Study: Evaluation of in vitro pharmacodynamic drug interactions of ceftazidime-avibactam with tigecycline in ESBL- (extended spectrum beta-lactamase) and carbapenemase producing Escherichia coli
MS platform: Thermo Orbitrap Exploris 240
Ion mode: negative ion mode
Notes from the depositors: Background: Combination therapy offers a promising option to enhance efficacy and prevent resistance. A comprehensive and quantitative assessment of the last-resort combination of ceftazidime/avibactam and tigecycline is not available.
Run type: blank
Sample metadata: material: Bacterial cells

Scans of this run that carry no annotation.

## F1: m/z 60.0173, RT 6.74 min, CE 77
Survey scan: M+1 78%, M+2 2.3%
moz <- c(60.0173)
h <- c(999)

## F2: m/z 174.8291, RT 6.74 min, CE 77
moz <- c(47.3823, 82.5972, 83.7820, 110.0315, 162.3285, 174.8284)
h <- c(95, 83, 81, 93, 77, 999)

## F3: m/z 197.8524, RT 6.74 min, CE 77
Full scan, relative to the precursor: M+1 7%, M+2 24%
moz <- c(45.9938, 48.0047, 61.9885, 64.0831, 76.1088, 144.1778, 160.1778, 197.8531)
h <- c(45, 38, 999, 44, 44, 44, 43, 86)

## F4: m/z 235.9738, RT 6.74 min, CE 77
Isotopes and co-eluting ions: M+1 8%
moz <- c(59.0140, 62.0458, 177.0933, 192.1148)
h <- c(999, 190, 269, 341)

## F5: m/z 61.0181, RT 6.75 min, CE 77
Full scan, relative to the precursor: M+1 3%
moz <- c(61.0182)
h <- c(999)

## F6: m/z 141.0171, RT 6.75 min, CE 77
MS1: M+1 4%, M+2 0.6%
moz <- c(59.0139)
h <- c(999)

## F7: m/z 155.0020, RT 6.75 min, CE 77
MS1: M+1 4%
moz <- c(51.0175, 65.1145, 65.3392, 84.9329)
h <- c(912, 999, 944, 969)

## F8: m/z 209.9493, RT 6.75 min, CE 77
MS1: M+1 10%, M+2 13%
moz <- c(61.9885, 99.0703, 103.9923, 209.9493)
h <- c(999, 61, 52, 156)

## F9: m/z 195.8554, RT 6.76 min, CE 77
moz <- c(45.4893, 61.9885, 88.0987, 110.5131)
h <- c(55, 999, 51, 52)

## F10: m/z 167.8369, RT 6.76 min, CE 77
moz <- c(74.0500, 110.9551, 132.8679, 167.8368)
h <- c(96, 97, 999, 133)

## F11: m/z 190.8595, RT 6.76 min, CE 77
moz <- c(53.5688, 61.9888, 63.2805, 83.6598, 108.3764, 144.8669, 167.7690)
h <- c(119, 194, 127, 114, 123, 999, 145)

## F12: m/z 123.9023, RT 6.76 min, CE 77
moz <- c(84.8579, 116.5221, 116.7035, 123.9023)
h <- c(93, 82, 81, 999)

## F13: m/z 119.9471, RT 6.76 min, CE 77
moz <- c(47.9318, 56.2402, 61.9885, 94.0705, 95.1983)
h <- c(73, 70, 999, 70, 82)

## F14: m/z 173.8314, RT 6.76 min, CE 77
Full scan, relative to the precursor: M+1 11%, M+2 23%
moz <- c(42.5274, 43.6638, 55.1065, 66.9000, 69.7133, 136.8638, 173.8317)
h <- c(684, 682, 517, 504, 514, 729, 999)

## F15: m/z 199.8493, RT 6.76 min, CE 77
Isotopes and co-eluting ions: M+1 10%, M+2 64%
moz <- c(61.9885, 63.5706, 170.0272, 173.6883, 188.9981)
h <- c(999, 85, 82, 74, 87)

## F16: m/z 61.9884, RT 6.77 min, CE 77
moz <- c(45.9935, 61.9885)
h <- c(66, 999)

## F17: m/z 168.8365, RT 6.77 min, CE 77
moz <- c(57.7798, 71.4414, 145.0000, 168.8364)
h <- c(37, 42, 40, 999)

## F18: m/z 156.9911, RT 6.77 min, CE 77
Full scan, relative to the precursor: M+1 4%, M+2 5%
moz <- c(59.0138, 66.8217, 136.1405)
h <- c(999, 76, 87)

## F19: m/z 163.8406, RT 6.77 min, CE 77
moz <- c(41.5558, 43.7128, 52.4332, 77.9268, 97.4186, 125.9606, 158.7347, 163.8408)
h <- c(537, 498, 460, 439, 420, 451, 477, 999)

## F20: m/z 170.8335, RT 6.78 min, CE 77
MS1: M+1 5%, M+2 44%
moz <- c(42.7271, 57.7823, 90.2457, 170.8336)
h <- c(21, 21, 21, 999)

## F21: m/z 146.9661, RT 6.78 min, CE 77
moz <- c(45.9935, 61.9885)
h <- c(56, 999)

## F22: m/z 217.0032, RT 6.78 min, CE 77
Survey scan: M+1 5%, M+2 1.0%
moz <- c(59.0139, 61.9885, 174.9933, 217.0030)
h <- c(999, 50, 255, 70)

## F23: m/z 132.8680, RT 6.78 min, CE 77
moz <- c(44.6202, 129.3848, 132.8680)
h <- c(27, 29, 999)

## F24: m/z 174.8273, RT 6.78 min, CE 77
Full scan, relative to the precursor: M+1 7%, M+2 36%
moz <- c(40.2728, 44.0989, 45.6667, 50.7402, 51.5401, 65.5557, 66.9833, 93.6025, 105.5446, 174.8288)
h <- c(71, 80, 79, 110, 92, 86, 85, 78, 78, 999)

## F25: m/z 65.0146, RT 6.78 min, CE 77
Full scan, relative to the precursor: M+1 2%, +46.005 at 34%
moz <- c(40.0352, 65.0146)
h <- c(50, 999)

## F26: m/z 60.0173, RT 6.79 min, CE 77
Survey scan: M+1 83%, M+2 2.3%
moz <- c(60.0173)
h <- c(999)

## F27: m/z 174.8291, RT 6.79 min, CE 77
moz <- c(45.5563, 49.6914, 50.6397, 54.2394, 62.2364, 66.0770, 174.8285)
h <- c(86, 70, 79, 76, 81, 87, 999)

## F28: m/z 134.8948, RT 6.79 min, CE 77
moz <- c(51.5173, 60.7781, 75.2366, 99.9261, 134.8948)
h <- c(38, 36, 30, 147, 999)

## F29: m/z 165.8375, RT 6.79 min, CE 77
moz <- c(86.3406, 117.1135, 120.7562, 125.2291, 165.8376)
h <- c(417, 340, 386, 323, 999)

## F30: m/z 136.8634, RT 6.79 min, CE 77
moz <- c(99.9260, 136.8629)
h <- c(125, 999)

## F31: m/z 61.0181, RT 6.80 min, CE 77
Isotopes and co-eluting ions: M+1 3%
moz <- c(61.0182)
h <- c(999)

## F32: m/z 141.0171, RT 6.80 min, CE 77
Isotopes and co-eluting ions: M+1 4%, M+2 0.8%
moz <- c(59.0139)
h <- c(999)

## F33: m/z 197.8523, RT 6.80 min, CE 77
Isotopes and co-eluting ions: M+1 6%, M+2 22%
moz <- c(61.9885, 73.7574, 81.0269, 94.7343, 116.0800)
h <- c(999, 54, 46, 47, 53)

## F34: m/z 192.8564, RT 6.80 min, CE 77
moz <- c(55.5945, 82.3328, 111.6433, 124.2810, 136.8596, 146.8640, 189.5752)
h <- c(188, 183, 197, 189, 176, 999, 181)

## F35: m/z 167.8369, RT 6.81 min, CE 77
moz <- c(65.9056, 71.0415, 132.8681, 167.8369)
h <- c(80, 80, 999, 111)

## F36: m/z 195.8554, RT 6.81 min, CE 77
moz <- c(61.9885, 72.0062, 133.0222, 147.0500)
h <- c(999, 67, 99, 92)

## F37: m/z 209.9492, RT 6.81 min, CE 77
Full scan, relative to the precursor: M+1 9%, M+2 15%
moz <- c(61.9884, 86.1618, 94.8682, 109.1815, 209.9497)
h <- c(999, 60, 48, 50, 151)

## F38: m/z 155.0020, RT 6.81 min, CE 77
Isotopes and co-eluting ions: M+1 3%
moz <- c(40.6090, 61.9558, 76.9696, 79.6715, 97.3588, 116.7683, 128.4524)
h <- c(881, 999, 937, 880, 911, 863, 824)

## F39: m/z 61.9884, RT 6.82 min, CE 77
moz <- c(45.9935, 61.9885)
h <- c(71, 999)

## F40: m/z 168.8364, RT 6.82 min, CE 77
moz <- c(40.2600, 41.0755, 52.6467, 61.8830, 68.3293, 70.5465, 84.1043, 91.9095, 94.2680, 168.8365)
h <- c(54, 52, 43, 45, 44, 50, 44, 44, 46, 999)

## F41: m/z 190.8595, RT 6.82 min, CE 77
moz <- c(61.9888, 66.0310, 83.0440, 110.9943, 144.8667, 179.9146)
h <- c(166, 162, 126, 132, 999, 159)

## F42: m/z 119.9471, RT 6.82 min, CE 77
moz <- c(61.9885, 79.7953, 88.7274)
h <- c(999, 61, 57)

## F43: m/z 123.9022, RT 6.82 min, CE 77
moz <- c(66.4986, 123.9024)
h <- c(84, 999)

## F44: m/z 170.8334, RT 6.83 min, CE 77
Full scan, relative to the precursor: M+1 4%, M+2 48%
moz <- c(75.0188, 126.8735, 144.0371, 170.8336)
h <- c(19, 23, 20, 999)

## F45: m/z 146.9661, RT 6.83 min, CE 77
moz <- c(45.9935, 61.9885)
h <- c(52, 999)

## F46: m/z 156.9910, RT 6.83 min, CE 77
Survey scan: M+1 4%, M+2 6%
moz <- c(55.4805, 59.0139, 61.1313, 65.1424)
h <- c(66, 999, 71, 83)

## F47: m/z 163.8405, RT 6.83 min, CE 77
moz <- c(48.3826, 54.8297, 74.2945, 128.5693, 148.3383, 149.9789, 152.6928, 163.8406)
h <- c(373, 402, 439, 462, 388, 419, 407, 999)

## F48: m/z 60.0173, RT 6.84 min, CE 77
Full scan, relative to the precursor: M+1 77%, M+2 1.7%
moz <- c(60.0173)
h <- c(999)

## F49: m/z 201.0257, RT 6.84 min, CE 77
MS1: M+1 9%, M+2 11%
moz <- c(48.0167, 59.0139, 157.0361, 201.0260)
h <- c(20, 999, 60, 49)

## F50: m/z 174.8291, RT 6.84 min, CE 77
moz <- c(44.9743, 75.9752, 93.9301, 174.8292)
h <- c(86, 73, 73, 999)

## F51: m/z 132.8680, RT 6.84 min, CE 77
moz <- c(40.4675, 49.3285, 53.2413, 67.8356, 98.6335, 100.8754, 101.5640, 132.8681)
h <- c(29, 25, 30, 26, 25, 30, 27, 999)

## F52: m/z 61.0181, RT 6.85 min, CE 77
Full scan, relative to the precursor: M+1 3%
moz <- c(61.0182)
h <- c(999)

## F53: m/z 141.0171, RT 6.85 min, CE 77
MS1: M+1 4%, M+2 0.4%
moz <- c(52.0378, 59.0139)
h <- c(10, 999)

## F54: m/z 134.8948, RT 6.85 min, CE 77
moz <- c(99.9260, 133.0257, 134.8948)
h <- c(106, 27, 999)

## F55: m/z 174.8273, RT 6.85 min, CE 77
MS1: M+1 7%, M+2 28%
moz <- c(44.1394, 61.9526, 70.5600, 82.9291, 100.2713, 174.8284)
h <- c(94, 88, 92, 99, 84, 999)

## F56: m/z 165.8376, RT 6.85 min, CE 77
moz <- c(41.7328, 46.5400, 51.4001, 92.1137, 124.2443, 165.8381)
h <- c(266, 289, 248, 326, 254, 999)

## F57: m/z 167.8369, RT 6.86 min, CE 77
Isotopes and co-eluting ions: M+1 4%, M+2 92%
moz <- c(41.3668, 51.8281, 56.1839, 77.0777, 78.4938, 132.8680, 157.3681, 167.8365)
h <- c(95, 113, 112, 94, 104, 999, 98, 136)

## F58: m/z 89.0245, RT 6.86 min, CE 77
moz <- c(43.0190, 89.0245)
h <- c(416, 999)

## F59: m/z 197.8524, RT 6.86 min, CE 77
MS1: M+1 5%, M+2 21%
moz <- c(61.9885, 73.5533, 82.8366, 111.2444)
h <- c(999, 69, 67, 73)

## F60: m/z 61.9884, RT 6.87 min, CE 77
moz <- c(45.9935, 61.9885)
h <- c(63, 999)

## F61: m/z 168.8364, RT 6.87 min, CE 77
moz <- c(46.0680, 79.2007, 90.8963, 107.2109, 122.7572, 168.8366)
h <- c(42, 47, 48, 58, 49, 999)

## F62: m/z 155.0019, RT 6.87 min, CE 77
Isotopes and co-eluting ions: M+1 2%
moz <- c(47.7986, 54.9861, 114.0421)
h <- c(930, 838, 999)

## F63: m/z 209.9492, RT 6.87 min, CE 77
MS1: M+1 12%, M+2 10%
moz <- c(61.9884, 76.5468, 79.5178, 101.2711, 209.9499)
h <- c(999, 54, 60, 56, 70)
